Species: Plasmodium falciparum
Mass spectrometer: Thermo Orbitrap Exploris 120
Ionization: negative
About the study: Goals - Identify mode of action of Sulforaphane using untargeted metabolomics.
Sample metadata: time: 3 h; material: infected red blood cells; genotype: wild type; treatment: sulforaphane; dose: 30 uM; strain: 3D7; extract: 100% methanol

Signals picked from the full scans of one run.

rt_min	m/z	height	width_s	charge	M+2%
13.42	93.034	7.9e4	138	-	-
13.44	780.743	6.8e4	16	-	-
13.47	836.715	6.9e4	13	-	-
13.50	630.784	1.7e5	29	-	-
13.51	767.735	1.2e5	17	-	-
13.51	736.747	8.5e4	22	-	-
13.53	988.648	1.5e5	18	-	-
13.53	568.813	6.7e4	14	-	-
13.53	674.778	6.6e4	17	-	-
13.55	195.906	4.9e5	8	-	-
13.55	272.883	3.5e5	5	-	-
13.55	449.843	2.3e5	27	-	-
13.55	192.911	1.3e5	10	-	-
13.55	143.916	1.1e5	17	-	-
13.55	495.835	7.4e4	27	-	-
13.58	396.861	2.9e5	26	-	-
13.58	608.790	1.8e5	21	1	-
13.58	429.847	1.4e5	18	-	-
13.58	683.764	8.8e4	16	-	-
13.58	364.873	6.7e4	13	-	-
13.59	117.929	3.4e5	6	-	-
13.59	376.865	2.7e5	23	-	-
13.59	323.883	1.6e5	25	-	-
13.59	118.918	1.4e5	8	-	-
13.59	548.817	7.2e4	21	-	-
13.59	648.773	6.7e4	14	-	-
13.61	384.876	1.1e5	20	-	-
13.61	860.701	8.0e4	19	-	-
13.61	290.968	7.0e4	9	-	-
13.61	542.809	7.0e4	28	-	-
13.61	725.757	6.6e4	22	-	-
13.62	564.791	1.8e5	17	-	-
13.62	776.720	8.2e4	14	-	-
13.64	409.867	1.0e5	21	-	-
13.64	703.758	7.7e4	13	-	-
13.64	515.831	6.9e4	25	1	-
13.64	373.885	6.7e4	18	-	-
13.65	670.755	2.3e5	23	-	-
13.65	650.776	8.0e4	12	-	-
13.65	462.849	7.5e4	22	-	-
13.65	966.662	7.3e4	18	-	-
13.68	577.800	9.4e4	21	-	-
13.68	597.794	8.0e4	14	-	-
13.68	336.889	7.0e4	21	-	-
13.70	604.070	2.2e5	14	1	-
13.70	385.865	1.4e5	13	-	-
13.70	544.812	1.0e5	13	-	-
13.70	356.885	9.4e4	13	-	-
13.71	418.851	1.4e5	13	-	-
13.71	438.847	7.4e4	15	-	-
13.73	354.061	2.5e5	10	1	-
13.73	436.835	2.1e5	15	-	-
13.73	542.798	1.2e5	12	-	-
13.73	471.833	1.0e5	17	-	-
13.73	341.866	6.9e4	12	-	-
13.74	365.869	1.1e5	13	-	-
13.74	476.827	1.0e5	12	-	-
13.74	332.883	9.8e4	11	-	-
13.74	312.887	8.3e4	12	-	-
13.76	648.763	7.5e4	10	-	-
13.76	376.043	7.0e4	10	-	-
13.77	370.863	1.9e5	16	-	-
13.81	195.906	3.0e5	6	-	-
13.82	173.009	6.1e5	12	1	-
13.82	172.958	4.2e5	44	-	-
13.82	272.883	1.8e5	6	-	-
13.82	422.088	9.2e4	10	-	-
13.84	129.019	2.5e5	12	-	-
13.84	330.871	1.8e5	16	-	-
13.84	246.930	7.6e4	17	-	-
13.84	350.870	6.9e4	29	-	-
13.84	416.842	6.6e4	17	-	-
13.85	154.947	7.2e4	24	-	-
13.85	406.839	7.1e4	15	-	-
13.87	300.875	8.5e4	14	-	-
13.88	264.899	2.8e5	17	-	-
13.88	366.837	6.7e4	9	-	-
13.90	224.906	3.2e5	16	-	-
13.90	85.029	1.1e5	16	-	-
13.90	278.188	8.3e4	56	-	-
13.91	304.079	7.8e4	7	-	-
13.91	111.009	6.8e4	15	-	-
13.91	358.850	6.7e4	9	-	-
13.93	88.988	2.8e5	14	-	-
13.93	260.873	1.9e5	9	-	-
13.93	300.866	8.4e4	9	-	-
13.94	743.537	3.5e5	17	-	-
13.94	115.004	2.7e5	26	-	-
13.94	158.934	1.8e5	16	-	-
13.94	238.891	1.4e5	9	-	-
13.94	260.883	1.3e5	13	-	-
13.94	238.901	1.2e5	12	-	-
13.94	336.859	8.9e4	8	-	-
13.94	533.253	8.8e4	31	1	-
13.94	216.919	8.6e4	12	-	-
13.94	336.868	6.5e4	11	-	-
13.96	165.019	5.3e5	25	1	-
13.96	216.909	3.2e5	8	-	-
13.96	175.025	2.8e5	8	-	-
13.96	118.942	2.6e5	13	-	-
13.96	147.030	8.4e4	17	-	-
13.97	729.521	5.1e5	16	1	11
13.97	191.020	3.6e5	10	-	-
13.97	549.296	1.9e5	7	1	-
13.97	757.552	1.4e5	15	1	-
13.97	149.009	1.4e5	11	-	-
13.97	194.927	9.9e4	7	-	-
13.97	171.030	8.3e4	11	-	-
13.97	448.230	6.8e4	9	-	-
13.99	744.540	1.6e5	14	1	-
13.99	547.317	9.6e4	17	-	-
13.99	173.045	7.6e4	20	-	-
13.99	280.873	7.2e4	11	-	-
14.00	240.880	1.2e5	11	-	-
14.00	548.311	8.8e4	13	-	-
14.00	131.035	7.4e4	29	-	-
14.02	71.014	1.1e5	256	-	-
14.02	292.203	7.0e4	56	-	-
14.05	103.004	8.5e4	50	-	-
14.07	204.913	2.1e5	10	-	-
14.07	166.984	1.6e5	35	-	-
14.07	240.890	1.1e5	7	-	-
14.07	310.877	8.6e4	24	-	-
14.07	174.908	8.6e4	11	-	-
14.07	531.255	8.4e4	29	-	-
14.08	713.474	1.9e5	17	1	31
14.08	244.906	1.7e5	11	-	-
14.08	178.934	9.0e4	12	-	-
14.10	740.498	3.6e5	83	1	11
14.10	326.851	1.4e5	8	-	-
14.11	116.929	5.1e5	4	-	-
14.11	382.818	8.9e4	8	-	-
14.13	260.880	2.6e5	8	-	-
14.13	138.941	1.2e5	17	-	-
14.13	256.864	1.2e5	8	-	-
14.14	166.054	3.4e5	18	1	-
14.14	342.825	1.9e5	9	-	-
14.14	464.764	7.8e4	8	-	-
14.14	222.885	7.2e4	13	-	-
14.14	182.931	6.5e4	12	-	-
14.17	220.887	5.4e5	12	-	-
14.17	398.792	1.2e5	8	-	-
14.17	312.830	8.1e4	8	-	-
14.19	276.854	4.2e5	13	-	-
14.19	480.737	1.2e5	8	-	-
14.19	272.838	1.1e5	15	-	-
14.19	278.852	1.0e5	11	-	-
14.20	139.975	3.2e5	6	-	-
14.20	360.797	1.0e5	14	-	-
14.22	358.799	3.3e5	13	-	-
14.22	328.804	6.7e4	16	-	-
14.23	414.766	2.1e5	12	-	-
14.23	498.710	8.8e4	13	-	-
14.23	458.756	8.5e4	9	-	-
14.25	451.349	6.6e4	29	-	-
14.27	496.712	2.1e5	13	-	-
14.27	154.062	8.5e4	71	-	-
14.28	596.669	9.5e4	13	-	-
14.28	634.624	7.6e4	11	-	-
14.36	154.915	6.4e5	7	-	-
14.39	451.349	7.6e4	17	-	-
14.40	165.041	1.7e5	55	-	-
14.40	613.642	7.8e4	26	-	-
14.42	750.554	1.5e5	27	-	-
14.42	524.707	1.0e5	24	-	-
14.43	712.598	2.8e5	23	-	-
14.43	75.278	1.3e5	39	-	-
14.43	744.597	1.0e5	17	-	-
14.43	516.681	9.6e4	30	-	-
14.43	378.769	7.2e4	27	-	-
14.45	674.642	3.3e5	28	-	-
14.45	438.771	2.0e5	30	-	-
14.45	476.727	2.0e5	31	-	-
14.45	644.641	1.3e5	25	-	-
14.45	525.707	1.2e5	22	-	-
14.45	625.663	1.1e5	23	-	-
14.45	624.664	9.7e4	25	-	-
14.45	874.555	7.9e4	13	-	-
14.46	436.774	5.5e5	33	-	-
14.46	574.686	3.3e5	27	-	-
14.46	576.684	1.7e5	27	-	-
14.46	568.652	1.3e5	28	-	-
14.46	662.619	9.4e4	20	-	-
14.46	570.650	8.1e4	26	-	-
14.46	895.531	7.2e4	20	-	-
14.46	626.662	7.2e4	16	-	-
14.48	474.730	4.8e5	30	-	-
14.48	294.826	4.8e5	29	-	-
14.48	636.686	1.9e5	29	-	-
14.48	694.619	1.2e5	19	-	-
14.48	774.598	1.2e5	24	-	-
14.48	260.906	1.0e5	17	-	-
14.48	638.684	1.0e5	30	-	-
14.48	645.640	9.2e4	18	-	-
14.48	776.597	9.0e4	25	-	-
14.48	990.421	7.3e4	21	-	-
14.48	762.576	6.7e4	25	-	-
14.48	682.596	6.6e4	22	-	-
14.49	376.771	4.7e5	31	-	-
14.49	514.334	3.4e5	27	-	-
